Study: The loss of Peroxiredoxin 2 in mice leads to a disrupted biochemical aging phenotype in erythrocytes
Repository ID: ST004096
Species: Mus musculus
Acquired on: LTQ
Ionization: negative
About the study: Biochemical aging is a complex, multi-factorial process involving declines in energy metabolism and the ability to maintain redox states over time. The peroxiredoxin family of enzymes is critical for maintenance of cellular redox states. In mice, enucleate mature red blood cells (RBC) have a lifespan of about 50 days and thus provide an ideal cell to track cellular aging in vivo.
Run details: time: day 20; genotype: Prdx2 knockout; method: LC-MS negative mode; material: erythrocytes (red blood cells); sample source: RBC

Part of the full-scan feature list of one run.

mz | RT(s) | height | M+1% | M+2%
111.2 | 310 | 7.4e3 | - | -
326.3 | 310 | 6.5e3 | - | -
432.2 | 310 | 6.1e3 | - | -
373.9 | 310 | 4.9e3 | - | -
658.5 | 310 | 3.8e3 | - | -
483.4 | 310 | 2.9e3 | - | -
455.5 | 310 | 2.6e3 | - | -
830.4 | 310 | 2.4e3 | - | -
500.2 | 310 | 2.4e3 | - | -
489.0 | 310 | 2.3e3 | - | -
524.3 | 310 | 2.1e3 | - | -
322.1 | 310 | 1.9e3 | - | -
437.7 | 310 | 1.8e3 | - | -
699.1 | 310 | 1.4e3 | - | -
380.0 | 310 | 6.6e3 | - | -
726.3 | 310 | 6.2e3 | 64 | -
264.3 | 310 | 3.7e3 | - | -
831.5 | 310 | 3.5e3 | - | -
451.3 | 310 | 3.2e3 | - | -
444.1 | 310 | 2.7e3 | - | -
656.3 | 310 | 2.7e3 | 60 | -
512.7 | 310 | 2.2e3 | - | -
266.4 | 311 | 1.6e4 | - | -
291.2 | 311 | 1.5e4 | - | -
264.2 | 311 | 7.8e3 | - | -
373.2 | 311 | 6.6e3 | - | -
756.2 | 311 | 5.0e3 | - | -
428.7 | 311 | 3.8e3 | - | -
202.2 | 311 | 3.7e3 | - | -
860.6 | 311 | 3.6e3 | - | -
423.3 | 311 | 3.1e3 | - | -
585.3 | 311 | 2.1e3 | - | -
268.5 | 311 | 7.7e3 | - | -
379.3 | 311 | 7.2e3 | - | -
360.9 | 311 | 4.7e3 | - | -
929.6 | 311 | 4.0e3 | 47 | -
491.7 | 311 | 3.2e3 | - | -
758.4 | 311 | 2.9e3 | - | -
804.5 | 311 | 2.3e3 | - | -
506.3 | 311 | 1.6e3 | - | -
688.1 | 311 | 1.5e3 | - | -
416.2 | 312 | 8.8e3 | - | -
344.7 | 312 | 8.1e3 | - | -
820.2 | 312 | 5.7e3 | 45 | -
462.3 | 312 | 4.5e3 | - | -
443.2 | 312 | 3.8e3 | - | -
140.3 | 312 | 3.7e3 | - | -
288.2 | 312 | 3.0e3 | - | -
533.3 | 312 | 1.8e3 | - | -
548.3 | 312 | 1.7e3 | - | -
702.4 | 312 | 1.6e3 | - | -
305.3 | 312 | 1.6e4 | 29 | -
426.4 | 312 | 1.1e4 | - | -
231.1 | 312 | 6.5e3 | - | -
460.2 | 312 | 6.4e3 | - | -
125.1 | 312 | 5.5e3 | - | -
444.6 | 312 | 4.4e3 | - | -
761.5 | 312 | 4.1e3 | - | -
100.2 | 312 | 3.6e3 | - | -
457.3 | 312 | 3.3e3 | - | -
574.4 | 312 | 2.8e3 | - | -
320.4 | 312 | 1.4e4 | - | -
221.3 | 312 | 8.4e3 | - | -
385.1 | 312 | 7.0e3 | - | -
247.2 | 312 | 6.0e3 | - | -
475.0 | 312 | 5.6e3 | - | -
116.2 | 312 | 4.2e3 | - | -
414.5 | 312 | 4.1e3 | - | -
820.6 | 312 | 3.2e3 | 79 | -
503.4 | 312 | 3.0e3 | - | -
496.1 | 312 | 2.7e3 | - | -
504.3 | 312 | 2.6e3 | - | -
482.2 | 312 | 2.5e3 | - | -
472.5 | 312 | 2.2e3 | - | -
826.4 | 312 | 1.9e3 | - | -
832.0 | 313 | 1.1e4 | - | -
223.3 | 313 | 9.6e3 | - | -
424.7 | 313 | 9.2e3 | - | -
770.3 | 313 | 8.4e3 | - | -
462.7 | 313 | 8.0e3 | - | -
242.2 | 313 | 7.8e3 | - | -
808.1 | 313 | 7.6e3 | 47 | -
174.1 | 313 | 5.0e3 | - | -
220.3 | 313 | 4.4e3 | - | -
459.4 | 313 | 4.4e3 | - | -
252.2 | 313 | 3.9e3 | - | -
435.2 | 313 | 2.6e3 | - | -
653.2 | 313 | 1.6e3 | - | -
245.1 | 313 | 8.6e3 | - | -
776.2 | 313 | 4.4e3 | - | -
378.3 | 313 | 3.6e3 | - | -
678.2 | 313 | 3.6e3 | 49 | -
490.2 | 313 | 3.3e3 | - | -
875.5 | 313 | 2.9e3 | - | -
835.5 | 313 | 2.7e3 | - | -
437.3 | 313 | 2.7e3 | - | -
421.1 | 313 | 2.3e3 | - | -
549.1 | 313 | 1.6e3 | - | -
347.4 | 314 | 9.5e3 | - | -
427.5 | 314 | 6.4e3 | - | -
915.5 | 314 | 6.0e3 | - | -
686.4 | 314 | 4.1e3 | - | -
488.3 | 314 | 3.7e3 | - | -
868.9 | 314 | 3.6e3 | - | -
434.2 | 314 | 3.2e3 | - | -
390.1 | 314 | 3.2e3 | - | -
710.2 | 314 | 2.5e3 | - | -
644.1 | 314 | 1.0e4 | - | -
377.4 | 314 | 6.9e3 | - | -
321.4 | 314 | 5.9e3 | - | -
525.2 | 314 | 5.5e3 | - | -
428.1 | 314 | 4.3e3 | - | -
630.2 | 314 | 4.2e3 | - | -
511.5 | 314 | 3.3e3 | - | -
570.4 | 314 | 2.9e3 | - | -
491.2 | 314 | 2.3e3 | - | -
510.4 | 314 | 2.2e3 | - | -
695.7 | 314 | 2.0e3 | - | -
811.0 | 314 | 1.9e3 | - | -
289.1 | 315 | 1.4e4 | - | -
448.6 | 315 | 1.2e4 | - | -
470.9 | 315 | 9.6e3 | - | -
370.4 | 315 | 9.4e3 | - | -
369.3 | 315 | 9.2e3 | - | -
337.3 | 315 | 8.4e3 | - | -
476.8 | 315 | 6.5e3 | - | -
759.7 | 315 | 5.8e3 | - | -
324.3 | 315 | 4.4e3 | - | -
294.3 | 315 | 4.1e3 | - | -
620.5 | 315 | 3.5e3 | - | -
758.3 | 315 | 3.4e3 | - | -
495.3 | 315 | 2.3e3 | - | -
859.9 | 315 | 1.6e4 | - | -
488.7 | 315 | 1.3e4 | - | -
262.2 | 315 | 9.7e3 | - | -
485.4 | 315 | 7.5e3 | - | -
760.5 | 315 | 7.5e3 | - | -
374.3 | 315 | 6.7e3 | - | -
463.1 | 315 | 5.6e3 | - | -
160.2 | 315 | 4.5e3 | - | -
667.3 | 315 | 3.6e3 | - | -
782.5 | 315 | 3.2e3 | - | -
951.6 | 315 | 2.0e3 | - | -
822.2 | 315 | 1.9e3 | - | -
442.8 | 315 | 1.6e4 | - | -
487.9 | 315 | 1.6e4 | - | -
430.4 | 315 | 8.9e3 | - | -
102.2 | 315 | 5.8e3 | - | -
472.2 | 315 | 5.3e3 | - | -
352.4 | 315 | 4.4e3 | - | -
176.2 | 315 | 4.4e3 | - | -
541.6 | 315 | 3.4e3 | - | -
664.3 | 315 | 3.1e3 | - | -
696.4 | 315 | 2.3e3 | - | -
763.4 | 315 | 2.2e3 | - | -
514.3 | 315 | 1.9e3 | - | -
410.3 | 316 | 1.3e4 | - | -
791.7 | 316 | 1.1e4 | - | -
420.7 | 316 | 7.0e3 | - | -
425.2 | 316 | 6.9e3 | - | -
348.4 | 316 | 4.2e3 | - | -
436.1 | 316 | 3.9e3 | - | -
408.5 | 316 | 3.5e3 | - | -
563.0 | 316 | 2.2e3 | - | -
663.1 | 316 | 1.7e3 | - | -
563.7 | 316 | 1.5e3 | - | -
792.3 | 316 | 1.1e4 | - | -
464.9 | 316 | 9.9e3 | - | -
307.3 | 316 | 8.7e3 | - | -
731.5 | 316 | 7.9e3 | - | -
308.3 | 316 | 4.2e3 | - | -
558.0 | 316 | 3.3e3 | - | -
494.3 | 316 | 2.1e3 | - | -
794.1 | 316 | 1.9e3 | - | -
286.3 | 317 | 1.2e4 | - | -
340.4 | 317 | 1.1e4 | - | -
208.2 | 317 | 6.3e3 | - | -
595.6 | 317 | 2.5e3 | - | -
377.2 | 317 | 1.5e4 | 36 | -
182.2 | 317 | 1.3e4 | - | -
207.2 | 317 | 1.3e4 | - | -
561.4 | 317 | 1.3e4 | - | -
248.3 | 317 | 9.8e3 | - | -
334.5 | 317 | 9.8e3 | - | -
236.2 | 317 | 9.4e3 | - | -
868.4 | 317 | 8.9e3 | - | -
144.2 | 317 | 8.6e3 | - | -
540.2 | 317 | 8.6e3 | - | -
500.2 | 317 | 8.5e3 | - | -
531.4 | 317 | 7.5e3 | - | -
438.4 | 317 | 7.5e3 | - | -
580.3 | 317 | 7.2e3 | - | -
681.9 | 317 | 5.3e3 | - | -
610.5 | 317 | 5.0e3 | - | -
597.5 | 317 | 3.3e3 | - | -
566.4 | 318 | 1.6e4 | - | -
833.7 | 318 | 1.6e4 | - | -
412.2 | 318 | 1.6e4 | - | -
423.1 | 318 | 1.4e4 | - | -
475.0 | 318 | 1.3e4 | - | -
217.2 | 318 | 1.3e4 | - | -
178.4 | 318 | 1.3e4 | - | -
545.0 | 318 | 1.2e4 | 37 | -
540.8 | 318 | 1.1e4 | - | -
120.1 | 318 | 1.0e4 | - | -
240.5 | 318 | 9.9e3 | - | -
530.3 | 318 | 8.0e3 | - | -
523.2 | 318 | 7.7e3 | - | -
555.5 | 318 | 7.5e3 | - | -
651.9 | 318 | 6.5e3 | - | -
519.4 | 318 | 6.5e3 | - | -
810.7 | 318 | 6.2e3 | 47 | -
680.0 | 318 | 6.1e3 | - | -
421.6 | 318 | 6.0e3 | - | -
582.2 | 318 | 4.5e3 | - | -
854.3 | 318 | 4.1e3 | - | -
882.4 | 318 | 3.1e3 | - | -
362.2 | 318 | 1.3e4 | - | -
415.1 | 318 | 1.3e4 | - | -
477.4 | 318 | 1.3e4 | - | -
234.1 | 318 | 1.1e4 | - | -
237.2 | 318 | 8.7e3 | - | -
645.7 | 318 | 8.3e3 | - | -
443.2 | 318 | 7.7e3 | - | -
622.6 | 318 | 7.5e3 | - | -
658.9 | 318 | 7.0e3 | - | -
736.5 | 318 | 5.7e3 | - | -
624.5 | 318 | 5.5e3 | - | -
744.5 | 318 | 5.3e3 | - | -
844.1 | 318 | 5.1e3 | - | -
336.3 | 318 | 4.9e3 | - | -
683.8 | 318 | 2.9e3 | - | -
461.4 | 318 | 1.6e4 | - | -
119.2 | 318 | 1.4e4 | - | -
371.2 | 318 | 1.3e4 | - | -
486.0 | 318 | 8.3e3 | - | -
608.7 | 318 | 6.7e3 | - | -
671.4 | 318 | 3.4e3 | - | -
563.3 | 318 | 2.8e3 | - | -
263.3 | 319 | 1.2e4 | - | -
344.1 | 319 | 1.0e4 | - | -
114.2 | 319 | 6.8e3 | - | -
483.4 | 319 | 5.3e3 | - | -
862.3 | 319 | 2.7e3 | - | -
910.6 | 319 | 2.1e3 | - | -
476.5 | 319 | 1.1e4 | - | -
504.4 | 319 | 9.4e3 | - | -
365.3 | 319 | 9.3e3 | - | -
176.1 | 319 | 6.6e3 | - | -
440.3 | 319 | 6.1e3 | - | -
502.2 | 319 | 5.8e3 | - | -
350.4 | 319 | 5.2e3 | - | -
620.8 | 319 | 4.9e3 | - | -
663.7 | 319 | 4.7e3 | - | -
689.4 | 319 | 3.3e3 | - | -
242.4 | 319 | 1.3e4 | - | -
431.0 | 319 | 1.2e4 | - | -
266.3 | 319 | 9.1e3 | - | -
394.8 | 319 | 8.4e3 | - | -
638.4 | 319 | 6.3e3 | - | -
174.4 | 319 | 6.1e3 | - | -
490.4 | 319 | 5.8e3 | - | -
390.1 | 319 | 5.8e3 | - | -
488.3 | 319 | 5.3e3 | - | -
644.5 | 319 | 4.7e3 | - | -
309.3 | 320 | 1.5e4 | - | -
354.7 | 320 | 1.1e4 | - | -
132.2 | 320 | 8.2e3 | - | -
304.4 | 320 | 5.5e3 | - | -
678.7 | 320 | 3.8e3 | - | -
449.5 | 320 | 1.1e4 | - | -
668.0 | 320 | 8.1e3 | - | -
376.2 | 320 | 7.6e3 | - | -
564.7 | 320 | 7.6e3 | - | -
462.3 | 320 | 7.5e3 | - | -
529.3 | 320 | 5.8e3 | - | -
450.4 | 320 | 5.5e3 | - | -
837.3 | 320 | 5.5e3 | - | -
478.4 | 320 | 5.3e3 | - | -
524.6 | 320 | 5.0e3 | - | -
758.3 | 320 | 4.4e3 | - | -
128.2 | 320 | 4.2e3 | - | -
696.4 | 320 | 4.1e3 | - | -
349.3 | 321 | 1.2e4 | - | -
138.2 | 321 | 1.1e4 | - | -
180.2 | 321 | 1.1e4 | - | -
240.3 | 321 | 1.0e4 | - | -
601.5 | 321 | 1.0e4 | - | -
499.7 | 321 | 9.3e3 | - | -
885.5 | 321 | 8.7e3 | - | -
691.2 | 321 | 8.1e3 | - | -
533.0 | 321 | 7.6e3 | - | -
606.4 | 321 | 7.5e3 | - | -
224.2 | 321 | 7.0e3 | - | -
713.6 | 321 | 6.7e3 | - | -
401.8 | 321 | 6.5e3 | - | -
575.2 | 321 | 6.1e3 | - | -
203.1 | 321 | 4.9e3 | - | -
573.2 | 321 | 4.9e3 | - | -
571.3 | 321 | 4.4e3 | - | -
772.1 | 321 | 4.1e3 | - | -
204.2 | 321 | 2.5e3 | - | -
470.3 | 321 | 1.3e4 | - | -
908.1 | 321 | 8.2e3 | - | -
140.2 | 321 | 8.2e3 | - | -
579.3 | 321 | 7.8e3 | - | -
493.6 | 321 | 7.7e3 | - | -
894.0 | 321 | 7.7e3 | - | -
599.5 | 321 | 6.8e3 | - | -
854.6 | 321 | 5.8e3 | - | -
581.5 | 321 | 5.8e3 | - | -
513.9 | 321 | 5.7e3 | - | -
535.9 | 321 | 5.2e3 | - | -
577.5 | 321 | 5.1e3 | - | -
596.3 | 321 | 5.0e3 | - | -
610.1 | 321 | 4.9e3 | - | -
576.2 | 321 | 4.8e3 | - | -
525.4 | 321 | 4.2e3 | - | -
604.1 | 321 | 3.3e3 | - | -
380.3 | 321 | 1.6e4 | - | -
219.2 | 321 | 1.4e4 | - | -
664.1 | 321 | 1.3e4 | - | -
294.2 | 321 | 1.3e4 | - | -
441.1 | 321 | 1.2e4 | - | -
830.9 | 321 | 1.2e4 | - | -
480.2 | 321 | 1.2e4 | - | -
217.2 | 321 | 1.1e4 | - | -
414.3 | 321 | 1.0e4 | - | -
296.6 | 321 | 9.4e3 | - | -
861.8 | 321 | 5.8e3 | - | -
394.3 | 321 | 5.6e3 | - | -
929.8 | 321 | 4.3e3 | - | -
622.7 | 322 | 1.4e4 | 32 | -
516.5 | 322 | 1.3e4 | - | -
818.3 | 322 | 1.1e4 | - | -
438.5 | 322 | 1.0e4 | - | -
426.5 | 322 | 8.0e3 | - | -
902.7 | 322 | 3.1e3 | - | -
424.8 | 322 | 1.3e4 | - | -
148.2 | 322 | 1.2e4 | - | -
413.2 | 322 | 8.7e3 | - | -
379.3 | 322 | 8.4e3 | - | -
836.6 | 322 | 6.4e3 | - | -
218.2 | 322 | 6.4e3 | - | -
595.3 | 322 | 5.3e3 | - | -
265.3 | 322 | 1.4e4 | - | -
362.7 | 322 | 9.6e3 | - | -
633.6 | 322 | 8.1e3 | - | -
322.6 | 322 | 7.4e3 | - | -
693.6 | 322 | 7.3e3 | - | -
950.4 | 322 | 6.6e3 | - | -
611.9 | 322 | 3.7e3 | - | -
160.2 | 322 | 3.3e3 | - | -
323.3 | 323 | 1.6e4 | - | -
457.3 | 323 | 1.4e4 | - | -
425.2 | 323 | 1.2e4 | - | -
664.6 | 323 | 9.4e3 | - | -
638.6 | 323 | 8.3e3 | - | -
680.8 | 323 | 6.0e3 | - | -
376.5 | 323 | 5.5e3 | - | -
174.1 | 323 | 5.2e3 | - | -
625.1 | 323 | 4.6e3 | - | -
554.4 | 323 | 3.6e3 | - | -
389.2 | 323 | 1.3e4 | - | -
670.2 | 323 | 9.4e3 | - | -
396.8 | 323 | 9.0e3 | - | -
335.3 | 323 | 7.4e3 | - | -
844.0 | 323 | 5.5e3 | - | -
772.7 | 323 | 5.3e3 | - | -
614.3 | 323 | 4.5e3 | - | -
528.4 | 324 | 6.8e3 | - | -
566.4 | 324 | 5.9e3 | - | -
515.7 | 324 | 5.6e3 | - | -
549.9 | 324 | 5.3e3 | - | -
651.6 | 324 | 4.8e3 | - | -
690.2 | 324 | 3.6e3 | - | -
675.2 | 324 | 3.3e3 | - | -
489.3 | 324 | 1.5e4 | - | -
401.1 | 324 | 1.5e4 | - | -
520.5 | 324 | 1.2e4 | - | -
494.7 | 324 | 7.8e3 | - | -
247.2 | 324 | 7.4e3 | - | -
433.4 | 324 | 7.2e3 | - | -
666.5 | 324 | 6.5e3 | - | -
869.4 | 324 | 5.9e3 | - | -
392.9 | 324 | 1.1e4 | - | -
418.4 | 324 | 1.0e4 | - | -
667.3 | 324 | 9.9e3 | - | -
595.7 | 324 | 8.7e3 | - | -
531.3 | 324 | 8.1e3 | - | -
310.3 | 324 | 7.8e3 | - | -
694.6 | 324 | 7.1e3 | - | -
458.3 | 324 | 6.3e3 | - | -
671.4 | 324 | 5.6e3 | - | -
698.6 | 324 | 5.4e3 | - | -
534.3 | 324 | 4.6e3 | - | -
580.4 | 324 | 4.1e3 | - | -
126.2 | 324 | 3.9e3 | - | -
357.3 | 325 | 1.3e4 | - | -
182.3 | 325 | 1.0e4 | - | -
